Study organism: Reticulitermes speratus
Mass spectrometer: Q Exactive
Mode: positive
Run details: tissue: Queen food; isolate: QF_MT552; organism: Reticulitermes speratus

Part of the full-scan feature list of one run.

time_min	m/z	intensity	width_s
36.46	528.9049	6.0e4	12
36.46	412.7828	5.0e4	14
36.46	629.9640	4.8e4	19
36.49	511.8723	2.8e5	11
36.49	554.8700	2.6e5	10
36.49	530.9031	2.6e5	11
36.49	495.7962	2.5e5	12
36.49	487.8722	2.4e5	12
36.49	633.9584	2.3e5	10
36.49	758.5699	1.9e5	15
36.49	537.8075	1.8e5	8
36.49	531.8538	1.7e5	11
36.49	509.8484	1.7e5	15
36.49	484.8980	1.6e5	12
36.49	545.8693	1.5e5	10
36.49	465.8667	1.5e5	11
36.49	525.8640	1.4e5	15
36.49	410.7873	1.4e5	14
36.49	536.8233	1.3e5	21
36.49	577.8358	1.2e5	8
36.49	449.7895	1.2e5	15
36.49	541.8749	1.0e5	19
36.49	429.8100	9.8e4	19
36.49	509.8136	9.7e4	17
36.49	513.8085	9.3e4	17
36.49	393.0655	9.2e4	10
36.49	489.8676	8.6e4	19
36.49	618.5670	8.2e4	12
36.49	508.8281	7.7e4	19
36.49	770.5691	7.4e4	19
36.49	418.2437	7.0e4	56
36.49	512.8242	6.4e4	15
36.49	613.9166	6.2e4	17
36.49	466.8506	5.8e4	17
36.49	509.8742	5.4e4	17
36.49	486.8925	4.4e4	19
36.49	481.8174	4.1e4	19
36.52	563.4648	1.5e5	12
36.52	287.2383	9.0e4	40
36.52	304.2869	6.4e4	29
36.52	478.7752	4.8e4	19
36.52	251.0001	4.7e4	15
36.52	394.2069	4.7e4	82
36.52	279.2318	4.3e4	76
36.52	360.2382	4.2e4	88
36.56	579.4388	9.3e4	12
36.60	728.5595	1.3e5	8
36.60	523.4722	1.3e5	12
36.63	558.4345	7.8e4	17
36.63	772.6230	5.2e4	10
36.63	438.2332	4.3e4	77
36.69	567.5538	5.6e4	12
36.69	304.2926	4.9e4	14
36.73	922.6830	1.2e5	10
36.73	826.5727	1.2e5	10
36.73	947.5918	9.9e4	8
36.73	434.2386	7.7e4	295
36.73	670.5622	6.7e4	16
36.73	500.4673	6.4e4	14
36.77	528.4989	8.9e4	8
36.80	624.2363	2.6e5	10
36.83	625.5399	9.7e4	10
36.83	304.3131	9.3e4	27
36.87	814.6329	1.6e5	13
36.87	758.5701	1.3e5	17
36.87	948.6993	1.3e5	10
36.87	681.5083	1.2e5	10
36.87	304.2972	9.7e4	52
36.87	287.2377	9.0e4	68
36.87	304.2818	5.7e4	17
36.87	460.2540	4.5e4	102
36.90	750.5409	1.2e5	9
36.94	453.8098	2.7e5	13
36.94	489.8677	2.2e5	11
36.94	420.9891	1.3e5	13
36.94	631.9635	1.1e5	11
36.94	350.9467	5.8e4	9
36.94	364.9863	4.7e4	11
36.98	362.9910	1.2e5	13
36.98	393.0656	9.5e4	11
36.98	348.0718	4.7e4	197
37.01	720.5539	1.3e5	11
37.01	700.5731	5.2e4	34
37.01	415.1754	4.5e4	88
37.05	776.6170	1.0e5	10
37.08	589.4803	2.8e5	14
37.08	605.4545	1.6e5	12
37.08	313.2730	8.6e4	21
37.11	549.4885	1.2e5	12
37.11	287.2049	9.0e4	47
37.15	249.1546	9.8e4	420
37.15	304.1991	9.0e4	23
37.15	304.2925	6.1e4	14
37.15	533.3409	4.7e4	32
37.18	566.5511	1.9e5	23
37.18	577.4806	8.4e4	14
37.18	760.5848	7.3e4	10
37.18	756.6361	6.6e4	6
37.21	396.2230	4.6e4	115
37.24	605.5510	1.1e5	11
37.24	790.5334	7.9e4	10
37.24	225.1023	5.2e4	117
37.24	537.4876	4.7e4	20
37.24	357.2359	4.3e4	10
37.28	660.5560	4.5e4	10
37.31	574.5409	1.4e5	8
37.31	516.4989	5.4e4	10
37.34	772.5857	1.7e5	8
37.34	600.5203	1.4e5	8
37.34	802.6329	9.5e4	16
37.34	631.4702	7.8e4	16
37.34	665.5329	7.5e4	13
37.37	615.4963	1.8e5	12
37.37	304.1926	1.5e5	24
37.37	339.2894	5.7e4	38
37.37	432.2594	5.5e4	64
37.37	622.5411	5.1e4	28
37.37	287.0742	4.2e4	172
37.41	575.5036	4.5e4	12
37.48	603.4962	1.1e5	12
37.51	527.8590	1.3e5	10
37.51	276.1440	5.4e4	25
37.54	304.1985	8.9e4	19
37.54	304.2818	5.8e4	26
37.54	357.2359	4.2e4	15
37.58	657.4860	1.9e5	10
37.58	577.4805	1.2e5	10
37.58	572.4501	7.8e4	19
37.58	299.2580	4.9e4	67
37.58	285.1541	4.5e4	35
37.58	393.0655	4.3e4	55
37.61	537.4875	5.8e4	11
37.61	558.4892	5.2e4	19
37.61	478.2650	4.5e4	71
37.67	466.2651	6.5e4	129
37.70	802.6326	1.1e5	11
37.70	304.2869	4.6e4	28
37.74	604.4994	5.0e4	15
37.77	364.2331	4.9e4	53
37.77	462.2702	4.6e4	25
37.77	267.1592	4.4e4	153
37.80	760.5853	2.2e5	11
37.80	772.5855	2.2e5	11
37.80	580.5665	5.7e4	32
37.80	600.5493	5.1e4	23
37.80	287.2003	4.2e4	21
37.83	446.2910	4.3e4	17
37.86	610.5408	2.6e5	11
37.86	304.1875	2.0e5	21
37.86	304.3045	1.9e5	30
37.86	287.2382	8.7e4	46
37.86	304.3141	8.2e4	19
37.86	287.1663	4.9e4	27
37.89	413.2664	5.9e4	83
37.89	506.2965	4.6e4	42
37.89	335.2216	4.3e4	104
37.93	914.7235	1.4e5	9
37.93	714.5878	8.8e4	13
38.08	304.2971	1.1e5	16
38.14	591.4963	5.3e4	12
38.14	334.2220	4.8e4	240
38.16	760.5857	1.7e5	10
38.16	304.3076	1.3e5	12
38.20	586.5408	2.1e5	14
38.20	574.5561	6.3e4	8
38.23	730.5747	2.6e5	11
38.25	626.5360	8.9e4	12
38.25	302.2337	4.3e4	66
38.28	506.2964	5.0e4	89
38.28	325.1778	4.2e4	81
38.32	693.5642	1.3e5	11
38.32	401.2620	5.3e4	98
38.32	458.1617	4.7e4	118
38.34	629.5118	4.7e4	9
38.38	530.5147	2.0e5	9
38.38	617.5120	1.1e5	12
38.41	434.2749	4.9e4	38
38.44	698.2554	2.2e5	10
38.44	732.5908	1.6e5	11
38.44	477.2235	5.4e4	138
38.48	490.8171	1.7e5	17
38.48	287.2049	8.3e4	42
38.48	533.3409	4.8e4	52
38.52	313.2729	2.1e5	23
38.52	659.4070	8.1e4	11
38.52	569.5143	6.7e4	11
38.56	633.9580	1.9e5	13
38.56	545.8692	1.4e5	15
38.56	816.6475	6.1e4	12
38.56	522.2913	5.1e4	80
38.60	509.8486	2.7e5	17
38.60	466.8511	2.4e5	6
38.60	536.8232	2.4e5	17
38.60	532.8982	2.2e5	11
38.60	528.9043	2.1e5	6
38.60	484.8976	2.0e5	13
38.60	449.8163	1.9e5	11
38.60	551.8581	1.9e5	13
38.60	410.7873	1.9e5	11
38.60	530.8710	1.9e5	13
38.60	509.8740	1.8e5	17
38.60	453.8102	1.8e5	15
38.60	513.8673	1.8e5	9
38.60	577.8360	1.7e5	17
38.60	567.9109	1.7e5	17
38.60	513.8083	1.6e5	13
38.60	338.3420	1.6e5	8
38.60	531.8543	1.5e5	11
38.60	597.8650	1.4e5	13
38.60	447.8201	1.4e5	6
38.60	569.8717	1.3e5	11
38.60	420.9890	1.3e5	13
38.60	523.8653	1.2e5	9
38.60	362.9909	1.2e5	13
38.60	489.8677	1.0e5	13
38.60	565.9123	1.0e5	13
38.60	504.8338	1.0e5	6
38.60	488.8558	9.0e4	9
38.60	359.9472	8.9e4	13
38.60	496.7978	8.7e4	9
38.60	360.9906	8.3e4	8
38.60	424.8396	8.1e4	13
38.60	512.8747	6.9e4	13
38.60	478.7751	5.3e4	13
38.60	423.7767	5.0e4	33
38.60	313.9407	4.2e4	19
38.63	556.5306	5.1e4	21
38.66	304.2957	8.3e4	12
38.66	756.6354	5.4e4	24
38.69	653.5715	1.4e5	10
38.69	595.5304	6.6e4	10
38.69	756.5905	5.2e4	8
38.69	652.5518	5.0e4	12
38.73	577.5187	2.8e5	12
38.73	709.5379	1.1e5	10
38.76	664.6241	9.4e4	6
38.76	304.2820	5.8e4	64
38.76	364.2331	4.2e4	116
38.76	403.2329	4.2e4	35
38.80	458.1620	4.2e4	56
38.83	640.5518	5.6e4	10
38.86	343.1736	7.0e4	36
38.90	603.5342	1.9e5	12
38.90	339.2894	1.8e5	12
38.90	678.5672	1.3e5	10
38.90	594.5824	7.0e4	22
38.93	621.5458	7.1e4	12
38.97	550.8749	1.0e5	24
38.97	553.8588	9.4e4	28
38.97	495.7959	5.1e4	24
38.97	304.2926	5.1e4	53
39.00	774.6014	1.1e5	8
39.00	550.2175	4.4e4	77
39.03	516.4778	1.2e5	10
39.10	600.5565	2.5e5	14
39.10	304.2820	7.4e4	29
39.10	694.5675	4.8e4	12
39.10	446.2912	4.6e4	63
39.13	511.8721	1.5e5	26
39.17	709.5379	4.3e4	14
39.20	643.5275	2.0e5	10
39.20	530.8697	5.2e4	10
39.23	628.5516	7.4e4	16
39.23	631.5275	6.7e4	12
39.26	571.9053	1.8e5	16
39.26	664.5877	7.5e4	8
39.29	279.2318	4.2e4	218
39.33	304.1871	1.1e5	37
39.33	287.2381	7.1e4	21
39.33	446.2751	4.5e4	36
39.33	346.0321	4.2e4	70
39.36	287.2049	8.6e4	41
39.39	301.2013	5.2e4	164
39.42	600.5563	1.8e5	11
39.42	511.8296	7.1e4	37
39.42	533.3410	4.2e4	19
39.51	287.2372	7.1e4	20
39.53	304.2974	1.3e5	40
39.59	304.2629	1.9e5	36
39.59	631.5274	8.4e4	9
39.59	593.5979	7.6e4	9
39.62	648.6294	5.0e4	7
39.68	453.7845	1.9e5	8
39.68	631.9630	1.6e5	8
39.68	467.8628	1.6e5	14
39.68	467.8354	1.3e5	8
39.68	485.8120	1.0e5	12
39.68	541.9465	1.0e5	8
39.68	441.8665	9.9e4	14
39.68	474.8389	9.5e4	20
39.68	521.7723	7.7e4	20
39.68	364.9260	7.6e4	14
39.68	630.7701	7.2e4	14
39.68	597.8043	5.8e4	8
39.68	445.8246	5.4e4	22
39.68	377.0186	4.9e4	40
39.68	260.0343	4.2e4	34
39.71	509.8135	2.5e5	10
39.71	512.8231	2.3e5	14
39.71	466.8510	2.2e5	12
39.71	548.8800	2.1e5	10
39.71	528.9056	1.8e5	14
39.71	613.9164	1.8e5	12
39.71	523.8648	1.8e5	12
39.71	509.8749	1.7e5	10
39.71	526.8772	1.7e5	14
39.71	551.8573	1.7e5	10
39.71	508.8285	1.7e5	10
39.71	449.8166	1.7e5	10
39.71	488.8559	1.7e5	12
39.71	362.9909	1.6e5	10
39.71	424.8397	1.5e5	10
39.71	447.8203	1.5e5	10
39.71	478.7752	1.5e5	12
39.71	629.9641	1.5e5	12
39.71	581.8301	1.4e5	14
39.71	412.7827	1.3e5	12
39.71	481.8172	1.3e5	10
39.71	526.9075	1.2e5	8
39.71	493.8257	1.2e5	12
39.71	420.9891	1.2e5	12
39.71	517.7782	1.2e5	12
39.71	507.8777	1.1e5	10
39.71	392.9938	1.1e5	28
39.71	597.8652	1.0e5	12
39.71	546.8827	1.0e5	10
39.71	393.0654	1.0e5	14
39.71	359.9470	1.0e5	14
39.71	593.8102	1.0e5	8
39.71	452.7988	9.7e4	10
39.71	425.8178	9.4e4	18
39.71	408.7875	9.2e4	14
39.71	484.8613	9.1e4	12
39.71	428.7984	8.0e4	10
39.71	485.8763	7.5e4	12
39.71	424.8043	7.4e4	8
39.71	304.1986	6.8e4	43
39.71	469.8253	6.1e4	12
39.71	263.0505	5.9e4	14
39.71	364.9863	5.5e4	12
39.71	259.0705	5.4e4	18
39.71	262.0691	5.3e4	47
39.71	335.2218	4.2e4	76
39.75	482.8989	1.2e5	12
39.75	401.9577	5.0e4	12
39.75	376.9830	4.8e4	14
39.75	483.8781	4.6e4	16
39.75	244.0192	4.1e4	20
39.79	772.2738	1.9e5	8
39.79	287.2363	8.8e4	74
39.82	304.1901	1.4e5	29
39.86	670.6349	5.5e4	8
39.92	304.3124	9.2e4	39
39.95	716.6401	1.3e5	13
39.95	380.2277	6.7e4	39
39.95	357.2360	5.5e4	39
39.99	633.9579	2.8e5	13
39.99	530.4935	8.2e4	11
39.99	520.3329	4.9e4	230
39.99	533.3412	4.8e4	59
39.99	468.3047	4.6e4	47
40.03	652.5876	7.5e4	11
40.03	301.2013	5.1e4	27
40.07	420.3192	5.7e4	22
40.07	698.2563	4.2e4	17
40.17	304.1934	9.6e4	19
40.20	304.3177	5.4e4	16
40.20	511.8300	5.4e4	75
40.20	313.1436	4.6e4	54
40.24	558.5459	5.9e4	10
40.24	269.1749	4.3e4	49
40.24	287.2002	4.3e4	10
40.27	313.2728	1.6e5	12
40.27	341.3047	1.4e5	18
40.27	597.5453	1.0e5	8
40.27	304.2871	4.3e4	36
40.27	265.1430	4.1e4	78
40.30	255.2317	6.1e4	46
40.30	376.1964	5.3e4	227
40.30	423.7766	4.9e4	41
40.37	721.5956	1.2e5	10
40.40	304.2630	1.8e5	24
40.40	692.6555	5.9e4	12
40.40	374.3265	4.3e4	16
40.43	661.5171	1.6e5	12
40.43	304.1872	1.5e5	18
40.43	605.5495	1.5e5	12
40.43	304.3031	1.5e5	23
40.43	401.2620	5.0e4	80
40.47	339.2893	7.0e4	10
40.47	482.4055	5.1e4	29
40.50	304.1980	1.3e5	26
40.50	666.6036	1.2e5	10
40.50	668.5833	4.9e4	15
40.53	304.2973	1.1e5	31
40.58	385.2202	5.6e4	30
40.58	622.6135	5.0e4	11
40.58	550.2176	4.8e4	80
40.62	684.6508	8.9e4	11
40.65	446.2912	4.2e4	27
